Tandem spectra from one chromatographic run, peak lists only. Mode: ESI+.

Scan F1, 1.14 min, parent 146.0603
m/e: 107.0731; 146.0605
Height: 1; 100

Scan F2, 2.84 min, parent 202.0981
m/e: 53.9482; 69.0702; 85.0765; 86.0603; 86.0966; 91.0544; 94.0290; 97.0153; 105.0707; 109.0652; 109.0765; 125.0968; 146.0968; 158.0970; 167.1071; 174.0653; 175.0868; 184.0761; 186.1289; 202.0983
Height: 1; 1; 2; 2; 2; 4; 1; 1; 1; 2; 1; 2; 1; 3; 3; 1; 2; 2; 1; 100

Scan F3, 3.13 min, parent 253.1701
m/e: 70.0656; 71.0954; 82.9177; 84.0808; 86.0966; 123.0810; 125.0602; 125.0708; 137.0607; 137.1081; 188.9102; 195.1031; 207.1500; 253.1707
Height: 2; 1; 1; 2; 2; 2; 1; 1; 2; 1; 1; 1; 2; 100

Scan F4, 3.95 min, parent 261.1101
m/e: 66.9379; 82.9680; 84.0810; 84.9411; 95.0859; 105.0704; 113.0602; 121.1007; 125.0591; 169.0859; 175.0114; 179.1429; 255.2994; 261.1102
Height: 4; 4; 7; 4; 4; 7; 5; 5; 5; 7; 5; 6; 5; 100

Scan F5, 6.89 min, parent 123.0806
m/e: 67.0546; 123.0808
Height: 2; 100

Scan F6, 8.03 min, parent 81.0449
m/e: 54.0344; 81.0449
Height: 100; 57

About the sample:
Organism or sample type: Homo sapiens
MS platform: Q Exactive
Sample: method: C18 LC-MS/MS positive mode DDA, Q Exactive; treatment: hydrogen peroxide bleaching; material: tooth crown (enamel and dentin)
Study: phase 3 300 human teeth samples
Keywords: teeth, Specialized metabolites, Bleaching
